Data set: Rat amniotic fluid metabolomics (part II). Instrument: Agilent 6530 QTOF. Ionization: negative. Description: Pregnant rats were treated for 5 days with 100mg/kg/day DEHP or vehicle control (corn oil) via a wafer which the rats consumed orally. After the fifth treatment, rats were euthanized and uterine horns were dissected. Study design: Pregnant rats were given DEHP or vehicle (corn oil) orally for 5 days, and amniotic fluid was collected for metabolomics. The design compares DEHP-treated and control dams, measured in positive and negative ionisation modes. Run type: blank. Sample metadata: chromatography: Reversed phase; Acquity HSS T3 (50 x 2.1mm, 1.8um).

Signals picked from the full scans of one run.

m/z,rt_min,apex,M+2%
822.529,23.79,4.8e3,-
597.396,23.79,3.2e3,-
931.498,23.79,3.1e3,-
863.510,23.80,5.4e3,21
763.560,23.80,5.1e3,-
869.529,23.80,3.8e3,-
791.513,23.80,2.9e3,-
792.533,23.80,1.4e3,-
679.516,23.81,7.6e3,17
363.327,23.81,4.8e3,-
669.485,23.82,6.7e3,45
173.926,23.83,5.1e3,-
839.551,23.83,2.5e3,21
362.945,23.83,1.7e3,-
142.928,23.83,1.7e3,-
163.898,23.83,4.2e3,-
145.926,23.83,3.3e3,-
761.535,23.83,2.1e3,-
115.920,23.83,1.8e3,-
325.308,23.83,1.6e3,-
916.533,23.83,1.4e3,-
866.517,23.84,3.6e3,18
119.908,23.84,3.1e3,-
934.500,23.84,1.4e3,-
529.426,23.85,2.8e3,-
788.504,23.85,2.6e3,-
325.184,23.86,1.0e4,-
248.961,23.86,1.8e3,-
641.423,23.86,1.7e3,-
555.467,23.87,6.1e3,-
812.552,23.87,4.3e3,-
814.529,23.87,2.0e3,81
640.418,23.87,1.7e3,-
533.457,23.88,1.9e3,-
698.556,23.88,1.8e3,-
764.503,23.88,7.1e3,51
904.488,23.88,3.4e3,24
377.342,23.88,3.4e3,-
910.502,23.88,3.2e3,-
844.540,23.88,1.6e3,-
842.518,23.89,8.7e3,-
972.475,23.89,2.7e3,28
283.264,23.90,5.1e3,-
173.958,23.90,4.0e3,-
481.333,23.90,2.9e3,51
445.365,23.90,1.9e3,-
579.475,23.90,1.7e3,-
182.899,23.90,1.5e3,-
848.546,23.91,7.4e3,19
423.228,23.91,4.5e3,-
136.894,23.91,3.4e3,55
134.892,23.91,3.1e3,-
227.201,23.91,2.3e3,-
203.972,23.91,2.0e3,-
134.864,23.91,1.9e3,-
693.485,23.91,1.8e3,-
351.325,23.91,1.5e3,-
759.565,23.92,7.9e3,20
207.924,23.92,1.6e3,-
171.138,23.92,1.5e3,-
255.233,23.93,8.4e3,-
326.187,23.93,2.3e3,-
419.352,23.93,2.0e3,-
217.952,23.93,1.0e4,-
242.943,23.93,4.2e3,-
231.931,23.93,2.6e3,-
391.288,23.93,2.3e3,-
160.842,23.93,1.5e3,-
428.187,23.94,2.4e3,-
132.869,23.94,2.4e3,-
159.947,23.94,2.1e3,-
827.554,23.94,1.8e3,-
362.943,23.94,1.6e3,-
960.521,23.94,1.5e3,30
892.530,23.95,4.4e3,-
814.518,23.95,3.2e3,-
102.937,23.95,3.0e3,-
954.499,23.95,1.8e3,-
489.215,23.95,1.5e3,-
790.525,23.96,3.0e3,-
148.931,23.96,1.8e3,-
868.529,23.97,5.4e3,20
129.936,23.97,4.9e3,-
869.528,23.97,2.7e3,-
379.268,23.97,2.3e3,-
898.550,23.97,2.2e3,-
218.954,23.97,2.2e3,-
686.421,23.97,2.1e3,30
930.503,23.97,1.9e3,-
936.514,23.97,1.8e3,-
762.531,23.97,1.8e3,-
998.488,23.97,1.5e3,-
491.359,23.98,6.7e3,-
883.538,23.98,3.0e3,-
805.529,23.98,2.7e3,-
945.509,23.98,2.6e3,-
792.525,23.98,2.0e3,-
877.526,23.98,6.7e3,15
770.578,23.98,4.0e3,-
703.515,23.98,3.7e3,-
729.529,23.98,1.9e3,-
833.513,23.99,4.8e3,25
836.541,23.99,1.6e3,-
736.494,24.03,4.5e3,-
786.511,24.03,2.6e3,-
687.545,24.03,2.0e3,-
661.396,24.05,3.2e3,42
712.494,24.05,2.7e3,-
659.385,24.05,2.3e3,-
814.521,24.06,3.8e3,-
892.533,24.06,3.8e3,-
874.561,24.06,2.6e3,26
746.576,24.06,1.8e3,-
705.536,24.06,1.7e3,-
501.274,24.06,1.6e3,36
353.343,24.07,7.4e3,-
619.289,24.07,4.9e3,-
600.521,24.07,2.7e3,-
812.544,24.08,6.7e3,-
762.508,24.08,1.1e4,16
868.532,24.08,4.1e3,21
598.504,24.08,2.6e3,-
134.865,24.08,2.3e3,-
203.972,24.08,2.0e3,-
936.510,24.08,1.7e3,31
792.533,24.08,1.5e3,-
555.441,24.08,1.5e3,-
134.890,24.08,1.4e3,-
918.545,24.09,6.3e3,17
840.533,24.09,4.6e3,-
423.228,24.09,2.7e3,-
391.355,24.09,2.1e3,-
980.517,24.09,2.1e3,-
559.473,24.10,8.8e3,11
558.464,24.10,5.0e3,-
512.282,24.10,2.6e3,-
791.533,24.10,1.6e3,-
468.255,24.10,1.6e3,-
362.942,24.10,1.4e3,-
173.926,24.11,7.5e3,-
407.313,24.11,3.1e3,-
856.532,24.11,2.1e3,-
487.258,24.11,2.1e3,-
758.577,24.11,1.9e3,-
778.519,24.11,1.6e3,58
311.169,24.12,2.2e3,-
685.529,24.13,2.8e3,-
816.533,24.13,9.5e3,54
116.928,24.13,6.8e3,-
956.518,24.13,4.0e3,-
912.506,24.13,2.4e3,-
744.501,24.13,1.6e3,-
606.508,24.15,2.2e3,-
962.536,24.15,2.1e3,-
763.549,24.16,8.3e3,44
611.525,24.16,2.3e3,-
766.544,24.16,2.0e3,-
884.522,24.16,1.6e3,-
841.566,24.17,8.2e3,20
903.540,24.17,3.2e3,-
859.525,24.17,2.2e3,26
433.332,24.18,2.3e3,-
513.272,24.18,1.7e3,-
909.555,24.18,1.7e3,-
971.525,24.18,1.5e3,-
538.297,24.18,2.9e3,-
283.264,24.19,3.2e3,-
134.865,24.19,2.4e3,-
838.560,24.19,2.4e3,-
132.939,24.19,1.9e3,-
98.939,24.19,1.9e3,-
173.957,24.20,4.5e3,-
255.233,24.20,4.3e3,-
912.518,24.20,2.6e3,-
974.493,24.20,2.3e3,25
688.490,24.20,2.2e3,-
115.956,24.20,2.2e3,-
119.909,24.20,2.1e3,-
134.890,24.20,2.0e3,-
163.898,24.20,1.9e3,-
428.186,24.20,1.7e3,-
844.533,24.21,8.8e3,-
557.458,24.21,7.3e3,-
906.507,24.21,3.5e3,-
767.522,24.21,3.4e3,-
159.947,24.21,3.1e3,-
768.518,24.21,2.9e3,-
231.932,24.21,2.3e3,-
560.477,24.21,2.0e3,-
681.530,24.21,1.9e3,-
814.560,24.22,3.4e3,-
817.559,24.22,3.3e3,-
379.268,24.22,2.6e3,-
379.357,24.22,2.5e3,-
391.288,24.22,2.4e3,-
423.226,24.22,2.3e3,-
118.925,24.22,1.6e3,-
362.945,24.22,1.5e3,-
739.541,24.23,2.9e3,-
507.272,24.23,1.5e3,-
